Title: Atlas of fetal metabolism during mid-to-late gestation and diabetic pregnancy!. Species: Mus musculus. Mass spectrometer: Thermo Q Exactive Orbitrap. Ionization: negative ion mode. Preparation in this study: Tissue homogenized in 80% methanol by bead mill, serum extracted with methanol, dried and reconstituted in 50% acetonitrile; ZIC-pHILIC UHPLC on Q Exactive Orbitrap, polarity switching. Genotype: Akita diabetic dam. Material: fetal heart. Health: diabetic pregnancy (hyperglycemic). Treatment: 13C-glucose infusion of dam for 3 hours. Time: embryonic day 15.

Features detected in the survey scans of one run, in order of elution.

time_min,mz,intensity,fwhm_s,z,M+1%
11.13,169.0846,1.1e4,98,-,-
11.13,173.0442,9.5e3,128,-,-
11.20,304.0780,3.3e4,18,-,-
11.20,234.9254,1.1e4,70,-,-
11.20,187.1192,9.6e3,18,-,-
11.25,139.9976,1.6e4,18,-,-
11.25,336.8867,1.5e4,53,-,-
11.25,284.0480,1.4e4,70,-,-
11.25,382.9517,1.3e4,50,-,-
11.25,234.9129,1.2e4,60,-,-
11.31,167.9430,2.3e4,77,-,-
11.31,330.0385,1.3e4,70,-,-
11.31,347.9868,1.3e4,67,-,-
11.31,294.8673,1.2e4,60,-,-
11.37,192.9185,7.7e4,77,-,-
11.37,422.0866,7.7e4,18,-,-
11.37,196.9278,4.4e4,81,-,-
11.37,159.1126,3.9e4,25,-,-
11.37,368.9984,3.8e4,32,-,-
11.37,136.9482,3.7e4,77,-,-
11.37,161.0078,3.3e4,18,-,-
11.37,307.9945,2.7e4,74,-,-
11.37,279.0723,1.7e4,18,-,-
11.37,352.8950,1.2e4,60,-,-
11.37,390.9803,1.1e4,32,-,-
11.37,316.0440,1.0e4,49,-,-
11.37,234.9317,1.0e4,49,-,-
11.43,158.9427,1.3e5,291,-,-
11.43,220.8987,2.0e4,70,-,-
11.43,198.0144,1.7e4,18,-,-
11.43,310.8773,1.2e4,42,-,-
11.43,199.1052,1.0e4,18,-,-
11.43,346.8440,1.0e4,39,-,-
11.43,292.8668,9.2e3,32,-,-
11.49,182.9370,8.2e4,111,-,-
11.49,286.0126,5.1e4,91,-,-
11.49,258.8910,4.5e4,67,-,-
11.49,176.9409,3.7e4,78,-,-
11.49,174.9167,2.8e4,88,-,-
11.49,280.8727,2.4e4,67,-,-
11.49,94.9690,1.6e4,388,-,-
11.49,188.9535,1.2e4,49,-,-
11.49,300.8841,1.1e4,53,-,-
11.55,264.9077,3.1e4,63,-,-
11.55,116.9815,2.5e4,32,-,-
11.55,236.9207,2.2e4,67,-,-
11.55,328.8784,1.4e4,60,-,-
11.55,408.8900,1.3e4,91,-,-
11.55,258.9025,1.2e4,53,-,-
11.55,313.9303,1.1e4,46,-,-
11.55,330.9132,1.0e4,67,-,-
11.55,142.9618,9.9e3,42,-,-
11.55,242.9132,9.6e3,49,-,-
11.61,386.0325,4.2e4,22,-,-
11.61,411.0886,1.5e4,121,-,-
11.61,161.8927,1.4e4,25,-,-
11.61,356.8968,1.4e4,149,-,-
11.61,280.8816,1.4e4,53,-,-
11.61,230.9036,1.2e4,67,-,-
11.61,197.0082,1.1e4,18,-,-
11.61,377.9819,1.1e4,46,-,-
11.61,288.8861,1.1e4,39,-,-
11.61,282.9057,1.0e4,32,-,-
11.66,240.8700,1.4e5,28,-,-
11.66,238.8693,1.1e5,25,-,-
11.66,234.8713,8.1e4,25,-,-
11.66,239.8706,5.8e4,28,-,-
11.66,242.8721,5.2e4,28,-,-
11.66,601.0080,4.8e4,18,-,-
11.66,218.0298,3.1e4,21,-,-
11.66,160.8913,2.4e4,32,-,-
11.66,159.8926,2.3e4,32,-,-
11.66,156.8936,2.2e4,25,-,-
11.66,622.9900,2.2e4,18,-,-
11.66,585.0454,1.4e4,14,-,-
11.66,316.8474,1.4e4,39,-,-
11.66,164.8942,1.3e4,28,-,-
11.66,274.9057,1.0e4,56,-,-
11.73,237.8704,9.4e4,32,-,-
11.73,236.8694,5.0e4,28,-,-
11.73,235.9528,4.2e4,60,-,-
11.73,162.8920,3.7e4,25,-,-
11.73,318.8474,2.1e4,25,-,-
11.73,158.8918,1.5e4,21,-,-
11.73,184.9256,1.0e4,18,-,-
11.73,231.9144,9.2e3,57,-,-
11.79,134.9842,1.4e4,46,-,-
11.79,123.9451,1.3e4,53,-,-
11.79,314.8471,1.0e4,28,-,-
11.84,521.9816,1.0e5,35,1,15
11.84,156.0037,2.9e4,25,-,-
11.84,105.9345,2.0e4,334,-,-
11.84,543.9652,1.5e4,32,-,-
11.84,208.9337,1.4e4,217,-,-
11.84,336.8675,1.1e4,42,-,-
11.84,113.0594,1.1e4,270,-,-
11.84,271.4721,1.0e4,21,-,-
11.84,200.9565,9.4e3,49,-,-
11.90,345.1269,7.1e4,28,1,13
11.90,306.1664,3.9e4,24,-,-
